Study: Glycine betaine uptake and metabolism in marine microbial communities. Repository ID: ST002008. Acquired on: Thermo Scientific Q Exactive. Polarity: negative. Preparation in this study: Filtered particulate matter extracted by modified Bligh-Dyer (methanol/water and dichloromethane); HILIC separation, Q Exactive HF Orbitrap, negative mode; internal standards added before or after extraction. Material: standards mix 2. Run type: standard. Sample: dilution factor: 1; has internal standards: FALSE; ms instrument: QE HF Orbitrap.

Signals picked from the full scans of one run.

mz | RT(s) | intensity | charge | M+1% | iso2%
112.0143 | 7 | 8.1e4 | - | - | -
137.0235 | 7 | 7.1e4 | - | - | -
184.0068 | 8 | 4.2e5 | - | - | -
244.9856 | 8 | 2.4e5 | - | - | -
61.0170 | 9 | 6.1e5 | - | - | -
344.9797 | 9 | 2.9e5 | - | - | -
61.0359 | 9 | 2.4e5 | - | - | -
339.9047 | 9 | 1.4e5 | - | - | -
146.0239 | 9 | 1.3e5 | - | - | -
280.9834 | 10 | 2.9e5 | - | - | -
61.9981 | 10 | 2.1e5 | - | - | -
164.0344 | 10 | 1.6e5 | - | - | -
166.9567 | 10 | 1.4e5 | - | - | -
230.9862 | 10 | 1.4e5 | - | - | -
127.0392 | 10 | 1.3e5 | - | - | -
128.0091 | 10 | 1.1e5 | - | - | -
239.1401 | 10 | 8.8e4 | - | - | -
138.9095 | 11 | 5.4e5 | - | - | -
178.9024 | 11 | 3.8e5 | - | - | -
256.8465 | 11 | 3.4e5 | - | - | -
227.2015 | 11 | 1.8e5 | - | - | -
278.8287 | 11 | 1.5e5 | - | - | -
92.0494 | 11 | 1.3e5 | - | - | -
112.9982 | 12 | 6.1e5 | - | - | -
60.8695 | 12 | 5.0e5 | - | - | -
228.1985 | 12 | 2.2e5 | - | - | -
156.9203 | 12 | 2.1e5 | - | - | -
80.0106 | 16 | 3.7e5 | - | - | -
284.8676 | 16 | 2.1e5 | - | - | -
195.9055 | 16 | 1.5e5 | - | - | -
154.0867 | 16 | 1.2e5 | - | - | -
340.8030 | 17 | 1.5e5 | - | - | -
101.0597 | 18 | 2.8e5 | - | - | -
101.0233 | 18 | 2.2e5 | - | - | -
300.8106 | 18 | 1.9e5 | - | - | -
187.0971 | 18 | 1.6e5 | - | - | -
157.0511 | 19 | 1.7e5 | - | - | -
186.0780 | 19 | 1.5e5 | - | - | -
115.0754 | 20 | 3.7e5 | - | - | -
60.9474 | 20 | 2.7e5 | - | - | -
141.0005 | 21 | 2.0e5 | - | - | -
103.0025 | 21 | 8.8e4 | - | - | -
210.0592 | 22 | 4.4e5 | - | - | -
205.1594 | 22 | 3.8e5 | - | - | -
129.0547 | 22 | 1.7e5 | - | - | -
336.3279 | 23 | 1.3e5 | - | - | -
94.9794 | 23 | 6.4e5 | - | - | -
228.1800 | 23 | 2.2e5 | - | - | -
194.9054 | 24 | 6.4e5 | - | - | -
60.9734 | 24 | 1.5e5 | - | - | -
61.0271 | 25 | 3.5e5 | - | - | -
107.0433 | 26 | 6.5e5 | - | - | -
123.0554 | 26 | 6.3e5 | - | - | -
130.0401 | 26 | 6.3e5 | - | - | -
105.0447 | 26 | 6.3e5 | - | - | -
136.0507 | 26 | 6.2e5 | - | - | -
81.0446 | 26 | 5.7e5 | - | - | -
110.0348 | 26 | 3.8e5 | - | - | -
244.8749 | 26 | 3.4e5 | - | - | -
122.0350 | 26 | 3.3e5 | - | - | -
173.0826 | 26 | 3.1e5 | - | - | -
157.0512 | 27 | 5.1e5 | - | - | -
61.0048 | 27 | 3.6e5 | - | - | -
124.0506 | 27 | 3.4e5 | - | - | -
60.9787 | 27 | 2.6e5 | - | - | -
61.0039 | 27 | 2.1e5 | - | - | -
128.0343 | 27 | 1.4e5 | - | - | -
129.0912 | 28 | 1.8e5 | - | - | -
171.0667 | 29 | 6.4e5 | - | - | -
134.0351 | 29 | 6.1e5 | - | - | -
82.0287 | 29 | 6.0e5 | - | - | -
148.0508 | 29 | 5.9e5 | - | - | -
159.0667 | 29 | 5.7e5 | - | - | -
68.0130 | 29 | 5.6e5 | - | - | -
150.0665 | 29 | 5.4e5 | - | - | -
111.0553 | 29 | 4.3e5 | - | - | -
138.0663 | 29 | 4.3e5 | - | - | -
95.0240 | 29 | 4.3e5 | - | - | -
65.9972 | 29 | 3.7e5 | - | - | -
96.0556 | 29 | 2.8e5 | - | - | -
175.0619 | 29 | 2.6e5 | - | - | -
144.0558 | 29 | 2.4e5 | - | - | -
74.0235 | 29 | 1.3e5 | - | - | -
278.8285 | 30 | 1.8e5 | - | - | -
109.9410 | 30 | 1.6e5 | - | - | -
74.9927 | 30 | 1.3e5 | - | - | -
92.0495 | 31 | 1.7e5 | - | - | -
143.0704 | 31 | 1.3e5 | - | - | -
154.0866 | 31 | 1.1e5 | - | - | -
334.8967 | 32 | 1.7e5 | - | - | -
350.8396 | 34 | 1.3e5 | - | - | -
162.9815 | 35 | 1.2e5 | - | - | -
101.0345 | 35 | 9.0e4 | - | - | -
60.9667 | 37 | 4.7e5 | - | - | -
178.8434 | 37 | 1.1e5 | - | - | -
71.0127 | 39 | 1.6e5 | - | - | -
90.9703 | 39 | 1.5e5 | - | - | -
228.0699 | 39 | 1.2e5 | - | - | -
92.0243 | 41 | 6.5e5 | - | - | -
82.0399 | 41 | 6.4e5 | - | - | -
145.0511 | 41 | 6.1e5 | - | - | -
60.9569 | 41 | 3.0e5 | - | - | -
150.0665 | 41 | 2.6e5 | - | - | -
118.0400 | 41 | 2.4e5 | - | - | -
228.1586 | 41 | 1.5e5 | - | - | -
111.0189 | 41 | 1.4e5 | - | - | -
336.3275 | 41 | 1.4e5 | - | - | -
87.0188 | 41 | 1.3e5 | - | - | -
60.9801 | 42 | 3.4e5 | - | - | -
214.0809 | 42 | 2.1e5 | - | - | -
331.0000 | 42 | 9.4e4 | - | - | -
281.2490 | 44 | 1.5e5 | - | - | -
130.0401 | 45 | 2.4e5 | - | - | -
61.0360 | 46 | 2.6e5 | - | - | -
123.0553 | 46 | 1.7e5 | - | - | -
154.0865 | 46 | 1.1e5 | - | - | -
63.9995 | 47 | 1.4e5 | - | - | -
228.1494 | 48 | 2.0e5 | - | - | -
195.9054 | 49 | 1.2e5 | - | - | -
157.0863 | 49 | 1.0e5 | - | - | -
239.1402 | 50 | 1.1e5 | - | - | -
61.0272 | 52 | 3.5e5 | - | - | -
128.0343 | 52 | 1.4e5 | - | - | -
129.0547 | 52 | 1.3e5 | - | - | -
89.0232 | 53 | 1.2e5 | - | - | -
187.0972 | 54 | 1.2e5 | - | - | -
228.1436 | 55 | 2.2e5 | - | - | -
61.0041 | 56 | 3.6e5 | - | - | -
61.0090 | 58 | 1.5e5 | - | - | -
244.9856 | 58 | 1.2e5 | - | - | -
111.0553 | 59 | 2.1e5 | - | - | -
74.9927 | 59 | 1.5e5 | - | - | -
164.0346 | 61 | 1.6e5 | - | - | -
107.0433 | 63 | 2.0e5 | - | - | -
213.0731 | 63 | 1.6e5 | - | - | -
228.1371 | 64 | 2.0e5 | - | - | -
60.9791 | 64 | 2.0e5 | - | - | -
72.9919 | 65 | 1.4e5 | - | - | -
228.1320 | 67 | 2.2e5 | - | - | -
165.0187 | 67 | 1.4e5 | - | - | -
89.0232 | 68 | 1.2e5 | - | - | -
60.9567 | 69 | 3.9e5 | - | - | -
61.9982 | 69 | 2.1e5 | - | - | -
146.9651 | 69 | 1.3e5 | - | - | -
95.0240 | 69 | 9.1e4 | - | - | -
180.9887 | 70 | 9.3e4 | - | - | -
60.9734 | 71 | 2.1e5 | - | - | -
136.9475 | 71 | 1.3e5 | - | - | -
132.0557 | 72 | 4.9e5 | - | - | -
123.0554 | 72 | 1.4e5 | - | - | -
101.0233 | 72 | 1.3e5 | - | - | -
61.0069 | 73 | 1.7e5 | - | - | -
97.0396 | 73 | 1.1e5 | - | - | -
114.0186 | 74 | 1.2e5 | - | - | -
228.1262 | 76 | 2.1e5 | - | - | -
187.0970 | 77 | 1.0e5 | - | - | -
61.0272 | 78 | 3.5e5 | - | - | -
61.0043 | 78 | 2.6e5 | - | - | -
281.2491 | 78 | 1.1e5 | - | - | -
294.9038 | 79 | 2.1e5 | - | - | -
138.0187 | 80 | 1.6e5 | - | - | -
129.0547 | 80 | 1.3e5 | - | - | -
145.0510 | 82 | 4.7e5 | - | - | -
130.0400 | 82 | 2.0e5 | - | - | -
111.0189 | 82 | 1.0e5 | - | - | -
228.1215 | 84 | 1.8e5 | - | - | -
61.0055 | 84 | 1.5e5 | - | - | -
162.9593 | 85 | 3.1e5 | - | - | -
60.9741 | 86 | 1.6e5 | - | - | -
60.9664 | 87 | 5.7e5 | - | - | -
60.9672 | 88 | 5.1e5 | - | - | -
60.9789 | 88 | 2.6e5 | - | - | -
63.9995 | 88 | 2.1e5 | - | - | -
228.1164 | 88 | 1.9e5 | - | - | -
166.9567 | 88 | 1.5e5 | - | - | -
65.0134 | 89 | 6.0e5 | - | - | -
92.0243 | 89 | 5.5e5 | - | - | -
120.0557 | 89 | 4.8e5 | - | - | -
105.0447 | 89 | 4.6e5 | - | - | -
81.0446 | 89 | 3.8e5 | - | - | -
131.0354 | 89 | 3.5e5 | - | - | -
111.0553 | 89 | 3.4e5 | - | - | -
133.0510 | 89 | 3.0e5 | - | - | -
110.0348 | 89 | 2.8e5 | - | - | -
107.0240 | 89 | 1.7e5 | - | - | -
147.0667 | 89 | 1.5e5 | - | - | -
115.0026 | 89 | 1.3e5 | - | - | -
188.9388 | 92 | 3.1e5 | - | - | -
61.0271 | 92 | 2.8e5 | - | - | -
334.8967 | 93 | 1.8e5 | - | - | -
213.0730 | 94 | 1.6e5 | - | - | -
89.0232 | 94 | 1.3e5 | - | - | -
138.0188 | 95 | 1.0e5 | - | - | -
61.0272 | 96 | 3.4e5 | - | - | -
284.2679 | 96 | 2.9e5 | - | - | -
228.1120 | 96 | 2.0e5 | - | - | -
184.9374 | 96 | 1.2e5 | - | - | -
156.9202 | 96 | 7.8e4 | - | - | -
60.9670 | 97 | 5.8e5 | - | - | -
228.9318 | 97 | 3.3e5 | - | - | -
